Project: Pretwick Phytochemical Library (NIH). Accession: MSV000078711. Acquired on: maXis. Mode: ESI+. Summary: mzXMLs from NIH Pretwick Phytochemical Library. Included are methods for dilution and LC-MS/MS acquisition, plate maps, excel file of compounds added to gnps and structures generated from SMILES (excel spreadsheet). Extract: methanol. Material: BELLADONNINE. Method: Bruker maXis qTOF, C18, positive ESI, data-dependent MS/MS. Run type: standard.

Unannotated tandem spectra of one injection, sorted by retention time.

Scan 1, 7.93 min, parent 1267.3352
156.195 / 14
253.809 / 10
328.160 / 9
439.132 / 11
457.245 / 9
471.371 / 9
626.572 / 9
700.380 / 9
701.439 / 13
899.557 / 9
900.554 / 10
921.562 / 9
922.547 / 14
923.581 / 11
961.573 / 9
976.473 / 11
1058.731 / 11
1171.527 / 9
1186.205 / 9
1189.546 / 9
1195.264 / 9
1199.320 / 10
1199.638 / 9
1199.770 / 94
1199.920 / 10
1200.051 / 10
1200.770 / 100
1200.906 / 9
1201.278 / 9
1201.513 / 10
1201.771 / 44
1202.089 / 9
1202.775 / 21
1203.784 / 9
1204.460 / 12
1206.236 / 9

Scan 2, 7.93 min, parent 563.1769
139.057 / 26
152.079 / 29
179.070 / 26
197.075 / 29
199.095 / 25
206.927 / 32
230.154 / 29
253.128 / 25
255.162 / 28
257.105 / 17
267.268 / 44
276.119 / 43
279.084 / 19
281.297 / 36
282.285 / 28
321.685 / 19
325.325 / 28
339.120 / 31
355.288 / 24
389.233 / 24
396.139 / 29
438.461 / 29
446.352 / 24
449.258 / 18
476.970 / 24
501.386 / 25
503.326 / 52
504.412 / 29
506.528 / 21
559.256 / 14
560.094 / 21
560.393 / 29
560.655 / 29
561.261 / 24
561.336 / 41
561.393 / 100

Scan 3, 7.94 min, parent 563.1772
97.073 / 35
107.057 / 41
151.072 / 72
153.097 / 35
179.069 / 38
179.086 / 39
181.123 / 35
184.882 / 29
197.075 / 37
208.140 / 25
219.047 / 28
268.755 / 29
273.109 / 38
281.301 / 26
282.285 / 36
291.940 / 32
298.337 / 38
309.190 / 21
329.232 / 36
338.235 / 22
369.206 / 29
391.207 / 29
395.193 / 21
397.142 / 23
451.239 / 20
461.178 / 29
500.367 / 22
503.336 / 32
505.343 / 32
525.298 / 23
533.339 / 25
544.789 / 24
546.230 / 27
560.387 / 51
561.346 / 60
561.386 / 100

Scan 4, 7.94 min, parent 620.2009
133.082 / 75
163.112 / 80
178.035 / 84
203.142 / 87
219.174 / 89
236.159 / 71
240.956 / 73
243.957 / 63
287.023 / 84
317.281 / 84
323.136 / 95
325.132 / 70
340.343 / 66
350.123 / 68
361.271 / 71
399.275 / 66
417.006 / 68
480.865 / 84
523.275 / 63
556.676 / 71
562.438 / 63
579.343 / 80
611.800 / 63
617.084 / 68
617.463 / 61
618.300 / 100
618.438 / 93

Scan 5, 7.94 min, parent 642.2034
118.926 / 38
118.995 / 38
121.015 / 90
122.017 / 47
137.009 / 100
138.015 / 55
153.001 / 84
155.018 / 51
171.017 / 40
172.117 / 49
200.102 / 36
255.156 / 49
255.235 / 40
283.262 / 95
284.272 / 62
303.134 / 37
334.213 / 42
334.919 / 39
375.284 / 48
387.183 / 42
392.287 / 38
401.250 / 46
407.317 / 48
453.313 / 40
457.944 / 47
471.087 / 40
471.117 / 36
473.098 / 40
477.306 / 42
478.289 / 36
541.422 / 41
607.539 / 45
624.408 / 46
638.868 / 54
639.437 / 43
640.447 / 65

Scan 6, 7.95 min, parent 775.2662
147.074 / 54
151.037 / 62
177.086 / 71
190.010 / 55
195.111 / 63
203.078 / 55
203.140 / 55
221.080 / 60
238.077 / 80
258.281 / 62
265.084 / 75
305.134 / 57
305.189 / 58
334.060 / 58
355.090 / 75
415.053 / 88
436.231 / 54
442.187 / 75
473.072 / 83
473.396 / 60
478.219 / 54
507.313 / 55
537.295 / 60
549.379 / 60
551.297 / 58
561.341 / 58
660.033 / 55
663.401 / 77
664.401 / 80
665.415 / 71
666.425 / 97
717.512 / 100
771.456 / 77
772.208 / 75
773.437 / 57
773.577 / 91

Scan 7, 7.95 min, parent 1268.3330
219.166 / 5
226.985 / 5
273.118 / 6
284.171 / 4
646.507 / 5
730.452 / 7
899.595 / 5
922.598 / 5
946.667 / 4
982.772 / 6
991.615 / 4
1074.639 / 6
1140.806 / 5
1176.623 / 4
1199.474 / 4
1199.776 / 100
1200.177 / 4
1200.781 / 46
1201.778 / 22
1202.170 / 6
1202.771 / 8
1203.818 / 4
1221.702 / 4
1264.809 / 6

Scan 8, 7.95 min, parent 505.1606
149.126 / 44
194.983 / 58
195.985 / 47
205.022 / 49
220.762 / 8
222.994 / 28
231.024 / 49
341.239 / 37
394.209 / 36
399.223 / 30
404.818 / 38
408.132 / 17
437.229 / 19
491.246 / 45
494.149 / 38
500.451 / 20
501.342 / 100
502.435 / 34
502.948 / 17
503.112 / 27
503.265 / 41
503.329 / 41
503.358 / 78
503.390 / 40

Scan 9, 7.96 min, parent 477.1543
116.055 / 23
118.046 / 40
153.054 / 100
165.135 / 8
171.062 / 16
172.118 / 72
173.109 / 22
174.114 / 18
175.121 / 26
287.014 / 14
307.186 / 14
312.046 / 22
344.136 / 19
344.162 / 8
347.077 / 15
353.095 / 10
365.190 / 41
366.196 / 23
367.190 / 25
415.310 / 21
417.275 / 19
418.284 / 14
422.017 / 7
430.225 / 21
474.355 / 9
474.767 / 8
475.325 / 34

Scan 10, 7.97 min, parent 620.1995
111.039 / 22
115.128 / 18
203.112 / 22
219.176 / 18
220.179 / 49
224.940 / 28
236.166 / 25
324.096 / 18
338.129 / 20
342.123 / 21
357.138 / 22
385.791 / 24
405.985 / 30
409.151 / 27
415.249 / 22
420.411 / 20
459.484 / 25
501.802 / 18
519.391 / 23
531.352 / 18
578.559 / 18
617.149 / 21
617.468 / 100
618.425 / 35
618.481 / 38

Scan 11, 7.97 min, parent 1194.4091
163.112 / 40
177.192 / 16
180.078 / 16
184.842 / 16
205.126 / 18
219.174 / 100
220.178 / 31
261.184 / 16
267.129 / 17
391.137 / 16
431.179 / 17
501.548 / 15
563.219 / 63
564.231 / 29
565.247 / 15
619.288 / 76
620.292 / 71
675.351 / 51
676.354 / 17
677.384 / 23
711.289 / 27
718.827 / 18
729.288 / 40
730.300 / 35
730.348 / 17
731.416 / 54
732.419 / 22
785.345 / 23
786.366 / 23
787.473 / 28
788.485 / 23
790.541 / 16
841.418 / 26
842.432 / 18
843.545 / 22
897.482 / 20

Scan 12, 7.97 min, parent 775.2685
131.104 / 43
133.064 / 45
163.078 / 54
163.108 / 44
193.098 / 46
199.090 / 42
212.099 / 51
221.095 / 77
223.081 / 60
236.166 / 43
249.086 / 41
267.088 / 51
335.233 / 100
341.155 / 41
397.226 / 52
441.117 / 42
459.262 / 47
463.310 / 53
533.272 / 53
553.295 / 45
553.302 / 60
553.980 / 47
571.329 / 44
590.362 / 43
605.404 / 45
607.354 / 41
656.170 / 41
663.412 / 55
664.425 / 42
665.431 / 42
666.431 / 42
708.465 / 43
717.531 / 45
733.598 / 65
739.588 / 46
773.488 / 42

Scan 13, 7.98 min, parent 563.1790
117.067 / 26
126.085 / 12
134.108 / 30
148.107 / 19
153.090 / 21
158.964 / 25
163.113 / 28
178.123 / 21
179.061 / 21
190.134 / 36
197.059 / 21
197.079 / 10
216.118 / 27
237.167 / 15
254.146 / 34
277.126 / 24
282.279 / 25
309.328 / 19
321.865 / 15
326.192 / 16
329.240 / 26
344.217 / 18
350.337 / 25
371.167 / 13
388.265 / 12
441.924 / 17
471.088 / 14
477.320 / 16
498.371 / 10
501.352 / 16
502.110 / 32
537.582 / 18
545.836 / 28
553.329 / 15
560.392 / 15
561.400 / 100

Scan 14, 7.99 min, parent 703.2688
108.923 / 83
225.743 / 61
313.292 / 56
391.314 / 59
405.191 / 80
445.047 / 57
461.242 / 80
479.152 / 54
479.265 / 50
483.164 / 63
502.556 / 76
507.844 / 93
517.297 / 70
525.290 / 41
563.289 / 63
591.310 / 59
591.393 / 91
592.373 / 94
593.387 / 78
603.432 / 69
618.406 / 76
629.502 / 52
631.506 / 67
642.517 / 50
647.425 / 52
679.099 / 78
687.298 / 50
687.470 / 59
700.478 / 100
700.899 / 89
701.480 / 65

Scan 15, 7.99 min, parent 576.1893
137.063 / 81
186.094 / 48
247.201 / 34
270.202 / 44
283.283 / 48
305.165 / 47
306.788 / 48
317.970 / 48
331.052 / 54
343.047 / 47
371.155 / 46
372.157 / 44
391.184 / 33
419.229 / 39
441.326 / 39
483.956 / 62
505.268 / 85
505.330 / 35
520.234 / 35
537.249 / 48
569.309 / 35
570.811 / 37
573.291 / 40
573.434 / 100
574.383 / 51
574.447 / 49

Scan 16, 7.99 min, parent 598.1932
115.111 / 37
127.115 / 60
133.085 / 34
144.080 / 70
150.102 / 32
254.121 / 33
283.263 / 47
311.301 / 40
365.228 / 30
377.203 / 39
412.231 / 100
437.134 / 44
475.365 / 52
509.159 / 40
511.352 / 30
534.195 / 36
552.374 / 37
562.468 / 57
562.619 / 47
568.047 / 51
579.478 / 47
583.649 / 57
595.290 / 37
595.376 / 36
595.455 / 48
596.368 / 30
596.514 / 45

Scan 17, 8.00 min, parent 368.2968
208.885 / 25
245.954 / 40
282.265 / 62
324.324 / 79
324.874 / 42
350.254 / 100
352.396 / 72

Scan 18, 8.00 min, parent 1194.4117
149.058 / 18
155.123 / 23
219.175 / 100
279.148 / 20
389.745 / 21
472.259 / 20
509.289 / 21
563.227 / 95
564.227 / 46
565.240 / 18
612.560 / 18
619.293 / 88
619.340 / 52
620.290 / 25
640.959 / 18
675.337 / 36
676.352 / 47
677.356 / 22
729.281 / 64
731.430 / 31
732.424 / 22
733.416 / 19
734.158 / 23
785.349 / 49
787.473 / 31
789.465 / 20
832.148 / 20
841.411 / 24
842.414 / 26
843.546 / 25
852.358 / 18
899.641 / 23
900.598 / 30
921.553 / 38
921.608 / 28
935.684 / 21

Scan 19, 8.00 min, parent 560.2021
107.051 / 53
114.876 / 74
117.088 / 58
123.132 / 47
135.078 / 53
142.936 / 41
163.113 / 99
190.123 / 69
193.048 / 54
197.082 / 73
208.132 / 100
236.074 / 42
236.125 / 42
252.123 / 59
254.140 / 46
281.287 / 59
283.259 / 61
303.142 / 43
319.971 / 49
321.971 / 51
329.186 / 69
388.255 / 62
389.253 / 47
403.302 / 50
446.248 / 54
485.995 / 73
500.358 / 76
501.373 / 59
515.212 / 43
519.259 / 62
521.333 / 66
526.299 / 54
557.427 / 42
558.345 / 85
558.383 / 57
558.503 / 72

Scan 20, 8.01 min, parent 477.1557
107.047 / 15
110.118 / 13
116.054 / 11
125.060 / 47
125.078 / 15
126.069 / 14
126.948 / 18
135.047 / 31
137.002 / 7
153.055 / 100
154.056 / 11
171.064 / 29
172.068 / 10
172.110 / 17
173.117 / 16
174.111 / 12
219.050 / 9
248.119 / 11
283.205 / 8
305.174 / 18
306.178 / 11
306.202 / 4
307.112 / 9
329.229 / 11
339.158 / 15
353.098 / 12
365.185 / 13
366.182 / 17
371.151 / 4
412.943 / 8
417.290 / 36
418.307 / 9
459.244 / 13
475.273 / 13

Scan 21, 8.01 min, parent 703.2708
95.035 / 31
171.080 / 50
193.120 / 37
226.950 / 39
273.191 / 42
329.240 / 33
429.882 / 30
458.954 / 41
462.224 / 39
462.286 / 35
479.260 / 59
480.260 / 68
481.280 / 27
506.332 / 32
518.315 / 37
538.370 / 51
564.390 / 38
583.370 / 28
591.379 / 79
592.374 / 32
592.406 / 100
593.387 / 37
620.411 / 46
624.030 / 39
640.489 / 41
640.993 / 31
647.464 / 34
673.436 / 35
686.963 / 36
697.777 / 44
699.392 / 26
700.487 / 38
701.462 / 26
701.533 / 59
701.641 / 33
701.678 / 31

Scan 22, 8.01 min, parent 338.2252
105.077 / 40
109.101 / 48
114.090 / 34
116.095 / 39
120.968 / 34
137.128 / 37
138.134 / 30
163.144 / 31
224.134 / 14
233.229 / 40
240.155 / 24
256.261 / 100
290.188 / 31
318.809 / 5
336.108 / 19

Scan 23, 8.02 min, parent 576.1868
107.076 / 55
107.971 / 40
242.964 / 42
305.127 / 51
310.266 / 36
326.282 / 36
326.814 / 32
346.791 / 30
371.159 / 25
371.224 / 28
375.196 / 25
398.885 / 31
431.137 / 25
505.357 / 29
519.210 / 41
521.201 / 38
525.321 / 29
535.248 / 51
573.406 / 100
573.442 / 60
574.391 / 49
574.425 / 91

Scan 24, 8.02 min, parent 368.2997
98.984 / 74
188.116 / 78
197.084 / 64
324.328 / 82
325.333 / 100
344.848 / 89
363.344 / 33
366.210 / 42

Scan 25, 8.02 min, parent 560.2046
124.108 / 43
133.061 / 49
139.184 / 51
171.130 / 33
179.067 / 31
181.126 / 35
186.898 / 38
190.125 / 30
198.089 / 35
210.138 / 42
226.953 / 38
240.957 / 33
252.124 / 37
254.136 / 35
258.111 / 36
279.091 / 45
338.337 / 30
344.183 / 40
347.284 / 31
371.005 / 30
388.244 / 100
389.257 / 29
390.263 / 47
409.658 / 43
414.729 / 35
429.416 / 30
448.261 / 33
451.239 / 37
500.376 / 99
501.379 / 29
515.311 / 37
557.364 / 49
557.409 / 53
557.461 / 57
558.453 / 31
558.514 / 55

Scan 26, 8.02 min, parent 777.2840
133.066 / 22
161.066 / 19
178.022 / 24
189.018 / 35
193.087 / 22
219.065 / 25
221.096 / 24
239.092 / 28
249.073 / 24
250.082 / 25
262.704 / 30
267.083 / 19
285.104 / 22
286.104 / 25
323.208 / 31
355.060 / 24
357.066 / 35
377.164 / 22
420.202 / 26
453.292 / 19
476.037 / 27
538.975 / 20
551.278 / 31
571.504 / 21
590.356 / 21
599.814 / 24
607.344 / 20
608.379 / 25
663.385 / 21
663.414 / 23
664.381 / 27
688.017 / 24
720.454 / 23
721.042 / 24
771.247 / 27
775.535 / 100

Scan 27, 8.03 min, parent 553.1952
117.097 / 32
134.085 / 36
145.102 / 41
171.072 / 32
266.992 / 32
271.138 / 29
274.215 / 25
282.058 / 49
286.033 / 28
298.342 / 47
299.358 / 32
304.342 / 29
316.775 / 24
327.199 / 24
327.296 / 27
331.214 / 37
363.226 / 26
385.145 / 32
391.263 / 31
393.281 / 28
421.223 / 34
463.253 / 25
465.226 / 32
479.247 / 24
512.838 / 35
535.649 / 26
550.632 / 100
551.615 / 43

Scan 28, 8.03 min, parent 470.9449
103.101 / 6
103.952 / 8
114.037 / 7
116.053 / 88
117.019 / 10
117.058 / 8
129.985 / 9
130.069 / 11
131.071 / 7
135.041 / 11
137.996 / 8
138.045 / 10
158.951 / 11
172.118 / 100
173.122 / 7
174.114 / 10
183.060 / 10
195.985 / 7
204.088 / 9
218.076 / 10
228.003 / 8
232.093 / 8
248.040 / 9
268.852 / 6
269.881 / 14
288.030 / 9
289.029 / 9
305.161 / 9
318.782 / 9
351.070 / 10
394.157 / 7
395.783 / 7
426.397 / 8
427.216 / 9
469.356 / 6
469.390 / 6

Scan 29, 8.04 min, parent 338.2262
95.087 / 47
97.100 / 23
100.076 / 27
102.091 / 30
109.100 / 25
111.083 / 28
111.123 / 20
121.097 / 28
127.899 / 35
135.112 / 25
167.138 / 22
170.092 / 30
177.162 / 25
194.158 / 23
214.986 / 28
226.248 / 13
230.256 / 30
256.267 / 100
257.258 / 10
320.130 / 21

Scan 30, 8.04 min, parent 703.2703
179.072 / 35
198.049 / 31
203.225 / 33
226.952 / 39
335.218 / 36
357.065 / 40
367.131 / 49
397.237 / 31
418.274 / 26
425.354 / 36
431.240 / 46
447.295 / 33
456.424 / 47
461.259 / 52
462.238 / 27
479.253 / 80
480.290 / 41
482.262 / 47
535.321 / 38
541.463 / 32
554.546 / 38
559.454 / 38
587.775 / 39
591.385 / 68
592.391 / 100
599.057 / 48
627.200 / 34
661.414 / 26
671.464 / 33
677.920 / 28
680.420 / 45
692.581 / 24
695.570 / 27
699.570 / 28
701.416 / 52
701.619 / 38
